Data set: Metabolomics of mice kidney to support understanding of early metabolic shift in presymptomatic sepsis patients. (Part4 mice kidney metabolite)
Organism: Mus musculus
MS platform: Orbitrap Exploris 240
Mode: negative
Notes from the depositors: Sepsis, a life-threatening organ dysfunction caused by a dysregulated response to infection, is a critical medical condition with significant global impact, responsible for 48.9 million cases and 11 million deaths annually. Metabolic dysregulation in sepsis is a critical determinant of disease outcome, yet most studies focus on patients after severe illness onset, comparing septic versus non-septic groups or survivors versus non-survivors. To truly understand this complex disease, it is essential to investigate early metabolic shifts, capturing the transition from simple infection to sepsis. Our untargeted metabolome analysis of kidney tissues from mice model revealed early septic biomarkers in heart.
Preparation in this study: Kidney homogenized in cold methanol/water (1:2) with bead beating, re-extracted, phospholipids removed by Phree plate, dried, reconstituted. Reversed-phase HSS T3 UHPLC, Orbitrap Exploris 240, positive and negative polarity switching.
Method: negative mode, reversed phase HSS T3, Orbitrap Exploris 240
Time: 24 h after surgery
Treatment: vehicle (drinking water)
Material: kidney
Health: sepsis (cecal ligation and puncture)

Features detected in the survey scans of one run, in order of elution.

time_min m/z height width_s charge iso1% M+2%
5.14 327.986 4.8e5 3 - - -
5.14 502.174 3.8e5 3 - - -
5.14 428.215 2.3e5 3 - - -
5.14 300.042 2.0e5 3 - - -
5.14 494.141 2.0e5 3 - - -
5.14 301.050 1.8e5 3 - - -
5.14 326.997 1.5e5 3 - - -
5.14 290.013 1.5e5 3 - - -
5.14 291.021 1.4e5 3 - - -
5.14 527.295 1.1e5 3 - - -
5.14 317.094 1.1e5 3 - - -
5.14 393.178 1.0e5 3 - - -
5.14 414.034 8.4e4 3 - - -
5.14 342.052 7.6e4 3 - - -
5.15 237.088 1.9e5 3 - - -
5.15 407.205 1.2e5 3 - - -
5.16 316.151 2.7e5 3 - - -
5.16 294.110 2.6e5 3 - - -
5.16 359.194 1.3e5 3 - - -
5.16 473.273 1.1e5 3 - - -
5.16 468.942 7.7e4 2 - - -
5.18 360.141 2.3e5 3 - - -
5.18 504.748 1.3e5 3 2 42 -
5.18 235.082 1.0e5 3 - - -
5.19 458.262 4.7e5 3 1 23 -
5.19 343.199 2.4e5 3 - - -
5.19 396.001 2.3e5 3 - - -
5.19 272.125 2.1e5 3 - - -
5.19 385.972 1.8e5 3 - - -
5.19 375.944 1.5e5 3 - - -
5.19 345.214 1.2e5 3 - - -
5.19 365.071 1.2e5 3 - - -
5.19 182.046 1.1e5 3 - - -
5.19 386.118 1.1e5 3 - - -
5.19 377.940 8.8e4 3 - - -
5.20 389.204 2.0e5 3 - - -
5.20 288.157 2.0e5 3 - - -
5.20 396.026 9.2e4 3 - - -
5.20 383.071 9.0e4 3 - - -
5.20 585.301 7.9e4 3 - - -
